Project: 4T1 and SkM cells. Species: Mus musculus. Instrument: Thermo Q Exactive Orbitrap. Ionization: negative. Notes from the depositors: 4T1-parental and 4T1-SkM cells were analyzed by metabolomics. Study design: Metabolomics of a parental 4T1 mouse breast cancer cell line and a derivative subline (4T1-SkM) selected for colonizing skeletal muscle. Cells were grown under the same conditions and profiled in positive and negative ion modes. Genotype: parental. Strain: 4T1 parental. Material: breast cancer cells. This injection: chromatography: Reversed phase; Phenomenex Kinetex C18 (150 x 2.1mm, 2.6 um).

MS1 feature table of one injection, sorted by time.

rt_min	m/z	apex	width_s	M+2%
3.04	137.966	4.3e3	15	-
3.04	110.898	3.5e3	16	-
3.04	155.082	2.9e3	5	-
3.04	804.575	2.9e3	7	-
3.05	131.035	1.0e5	3	5
3.05	269.249	9.4e4	3	-
3.05	92.024	8.2e4	2	-
3.05	90.008	6.8e4	2	-
3.05	126.904	6.4e4	28	-
3.05	108.019	5.4e4	2	-
3.05	122.035	4.0e4	4	-
3.05	120.055	3.8e4	4	-
3.05	147.030	3.8e4	4	-
3.05	93.008	3.6e4	2	-
3.05	120.019	3.3e4	3	-
3.05	99.019	3.1e4	2	-
3.05	104.024	2.9e4	2	-
3.05	157.051	2.9e4	4	-
3.05	121.051	2.6e4	4	-
3.05	117.019	2.6e4	2	-
3.05	116.024	2.5e4	2	-
3.05	172.062	2.2e4	4	-
3.05	65.013	1.9e4	2	-
3.05	159.067	1.8e4	4	-
3.05	94.003	1.4e4	2	-
3.05	135.030	1.2e4	3	-
3.05	161.046	1.1e4	4	-
3.05	123.030	1.0e4	2	-
3.05	485.271	8.4e3	45	-
3.05	202.073	5.8e3	4	-
3.05	163.025	4.9e3	2	-
3.05	393.287	4.7e3	4	-
3.05	150.030	4.7e3	2	-
3.05	200.057	4.6e3	2	-
3.05	187.097	4.4e3	19	-
3.05	128.003	4.3e3	25	-
3.05	144.991	4.0e3	6	-
3.05	612.331	3.7e3	12	-
3.05	794.547	3.4e3	7	-
3.05	184.915	3.2e3	12	-
3.05	370.263	3.0e3	4	-
3.05	140.045	2.8e3	2	-
3.06	130.040	5.0e4	4	-
3.06	170.046	1.6e4	4	-
3.06	99.924	1.2e4	8	-
3.06	599.544	1.0e4	3	-
3.06	114.935	1.0e4	33	-
3.06	128.012	7.7e3	2	-
3.06	188.057	7.3e3	4	-
3.06	209.058	6.4e3	2	-
3.06	144.043	6.1e3	5	-
3.06	144.031	5.9e3	2	-
3.06	100.960	4.2e3	54	-
3.06	80.915	4.2e3	29	-
3.06	101.059	3.7e3	24	-
3.06	156.066	2.7e3	5	-
3.06	389.098	2.2e3	5	-
3.06	105.959	1.1e4	55	-
3.06	125.899	8.5e3	5	-
3.06	227.105	4.3e3	7	-
3.06	780.572	4.3e3	13	-
3.06	276.054	4.1e3	11	-
3.06	172.097	3.7e3	5	-
3.06	227.793	3.2e3	7	-
3.07	885.550	4.0e4	11	-
3.07	611.384	2.0e4	29	-
3.07	536.407	9.2e3	26	-
3.07	266.151	4.3e3	22	-
3.07	443.259	4.2e3	7	-
3.07	248.960	3.9e3	11	-
3.07	613.383	3.5e3	4	-
3.07	151.039	3.4e3	7	-
3.07	647.305	3.3e3	6	-
3.07	557.497	3.3e3	5	-
3.08	419.152	6.5e3	18	-
3.08	146.907	4.7e3	11	-
3.08	595.373	4.6e3	24	-
3.08	221.081	4.2e3	15	-
3.08	654.461	3.7e3	7	-
3.08	171.047	3.3e3	7	-
3.08	429.213	3.1e3	11	-
3.09	159.102	4.9e3	11	-
3.09	173.117	2.7e3	5	-
3.11	403.306	9.1e4	2	-
3.11	110.974	1.1e4	48	-
3.11	407.265	4.4e3	7	-
3.11	130.991	4.3e3	8	-
3.11	230.986	3.7e3	7	-
3.11	487.418	3.6e3	13	-
3.11	279.233	3.4e3	13	-
3.11	208.105	3.4e3	7	-
3.11	249.153	3.3e3	17	-
3.11	141.923	2.6e3	4	-
3.12	369.269	8.5e3	24	-
3.12	887.556	6.5e3	15	-
3.12	208.934	4.7e3	26	-
3.12	143.990	3.6e3	13	-
3.12	144.065	3.1e3	3	-
3.12	182.029	3.0e3	4	-
3.12	153.021	2.7e3	6	-
